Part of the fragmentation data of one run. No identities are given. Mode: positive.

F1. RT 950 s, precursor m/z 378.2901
Ion m/z;Abund (%)
112.0283;19
131.0016;35
267.2679;16
323.2251;16
341.2378;19
341.3032;29
342.3080;16
378.2879;100

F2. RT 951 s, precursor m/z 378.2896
Ion m/z;Abund (%)
112.0284;23
131.0011;32
267.2682;22
323.2253;25
341.2362;21
341.3040;28
342.3069;19
378.2878;100

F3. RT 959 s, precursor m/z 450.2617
Ion m/z;Abund (%)
184.0730;5
226.0839;19
269.1021;5
450.2609;100

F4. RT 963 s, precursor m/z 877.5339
Ion m/z;Abund (%)
242.1150;11
393.2287;2
450.2615;100
451.2646;27
452.2689;3

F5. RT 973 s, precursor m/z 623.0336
Ion m/z;Abund (%)
393.9694;44
455.9886;31
477.9902;49
540.0067;81
623.0311;100

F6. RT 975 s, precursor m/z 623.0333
Ion m/z;Abund (%)
167.1419;22
393.9712;32
477.9883;29
540.0060;77
558.0157;32
623.0298;100

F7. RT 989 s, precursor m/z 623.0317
Ion m/z;Abund (%)
331.9545;30
393.9705;36
413.9759;29
415.9720;33
455.9891;29
477.9906;44
540.0067;86
623.0312;100

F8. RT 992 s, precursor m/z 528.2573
Ion m/z;Abund (%)
83.0860;9
167.1432;14
290.0632;20
307.0661;5
346.0887;12
347.0965;11
361.1140;7
388.0990;11
500.2605;16
501.2657;6
528.2560;100

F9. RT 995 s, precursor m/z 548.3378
Ion m/z;Abund (%)
132.0811;5
160.0757;100
161.0788;7
167.1437;8
188.0708;6
548.3365;24

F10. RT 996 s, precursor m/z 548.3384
Ion m/z;Abund (%)
83.0855;4
91.0538;3
132.0813;4
146.0598;5
160.0757;100
161.0786;11
167.1425;9
188.0714;8
520.3414;6
530.3270;4
548.3380;19

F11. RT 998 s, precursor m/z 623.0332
Ion m/z;Abund (%)
125.9917;11
269.9386;16
289.9438;16
290.9290;12
291.9400;14
329.9582;10
331.9549;24
349.9647;10
351.9596;14
393.9699;37
413.9757;24
415.9720;19
455.9868;27
475.9947;28
477.9893;43
540.0051;72
558.0157;24
623.0309;100

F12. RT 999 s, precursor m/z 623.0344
Ion m/z;Abund (%)
125.9918;13
289.9427;18
331.9531;26
351.9608;21
393.9706;41
413.9773;24
415.9717;22
455.9858;31
475.9921;30
477.9913;41
540.0056;84
558.0176;31
623.0302;100

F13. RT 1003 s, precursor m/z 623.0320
Ion m/z;Abund (%)
331.9515;30
393.9733;28
455.9872;31
477.9889;41
540.0062;66
558.0180;31
623.0316;100

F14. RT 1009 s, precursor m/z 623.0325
Ion m/z;Abund (%)
125.9916;12
167.1436;13
289.9428;16
290.9270;13
311.9477;12
331.9524;27
351.9599;24
393.9705;44
413.9770;21
415.9689;19
455.9882;30
475.9941;32
477.9890;49
540.0055;86
558.0166;31
623.0308;100

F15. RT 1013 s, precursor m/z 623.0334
Ion m/z;Abund (%)
125.9920;11
269.9380;13
289.9432;20
329.9583;13
331.9538;29
351.9599;23
373.9643;10
393.9714;42
413.9774;26
415.9723;19
455.9893;23
475.9929;28
477.9887;48
540.0057;82
558.0159;39
623.0309;100

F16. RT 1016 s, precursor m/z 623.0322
Ion m/z;Abund (%)
125.9913;10
269.9373;13
289.9436;17
291.9403;12
331.9536;27
351.9590;14
393.9712;41
413.9773;25
415.9725;25
455.9882;36
475.9940;40
477.9890;51
540.0071;86
558.0179;29
623.0325;100

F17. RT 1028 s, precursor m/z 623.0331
Ion m/z;Abund (%)
477.9885;41
540.0080;85
623.0294;100

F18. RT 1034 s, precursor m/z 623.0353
Ion m/z;Abund (%)
393.9729;39
475.9947;35
477.9899;50
540.0035;79
623.0325;100

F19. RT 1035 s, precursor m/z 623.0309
Ion m/z;Abund (%)
455.9853;30
477.9890;38
540.0053;62
623.0292;100

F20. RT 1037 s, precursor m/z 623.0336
Ion m/z;Abund (%)
331.9526;37
393.9705;51
540.0057;73
558.0172;36
623.0304;100

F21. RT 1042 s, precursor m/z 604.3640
Ion m/z;Abund (%)
173.0833;10
200.0705;12
228.1013;5
284.2007;100
285.2044;16

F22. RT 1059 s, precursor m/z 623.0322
Ion m/z;Abund (%)
331.9543;32
475.9948;37
477.9888;43
540.0062;75
623.0311;100

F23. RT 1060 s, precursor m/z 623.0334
Ion m/z;Abund (%)
223.0521;80
393.9681;42
477.9888;50
540.0048;93
621.3109;66
623.0325;100

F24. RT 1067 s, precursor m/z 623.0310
Ion m/z;Abund (%)
393.9728;43
477.9876;33
540.0087;92
623.0303;100

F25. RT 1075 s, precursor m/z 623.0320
Ion m/z;Abund (%)
331.9523;24
393.9704;36
413.9768;23
477.9899;40
540.0075;79
558.0174;26
623.0337;100

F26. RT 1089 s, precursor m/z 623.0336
Ion m/z;Abund (%)
119.0859;27
331.9535;24
393.9727;36
413.9772;26
455.9874;24
475.9909;22
477.9912;43
540.0066;80
558.0179;30
623.0311;100

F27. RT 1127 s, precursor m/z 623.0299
Ion m/z;Abund (%)
455.9891;29
475.9940;31
477.9919;32
540.0052;71
558.0154;28
623.0303;100

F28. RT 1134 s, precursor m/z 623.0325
Ion m/z;Abund (%)
331.9554;26
393.9706;31
477.9894;43
540.0046;77
558.0185;32
623.0331;100

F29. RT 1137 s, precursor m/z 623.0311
Ion m/z;Abund (%)
393.9708;43
413.9769;24
455.9878;31
477.9921;34
540.0050;82
553.3502;40
623.0336;100

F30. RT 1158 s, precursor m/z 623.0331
Ion m/z;Abund (%)
289.9425;38
331.9532;31
393.9713;41
477.9906;44
540.0064;80
623.0297;100

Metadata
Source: Burkholderia
Acquired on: impact
Sample: time: 24 h; strain: Burkholderia multivorans CF-1; medium: LB; extract: ethyl acetate
Title: Burkholderia trimethoprim LB
MassIVE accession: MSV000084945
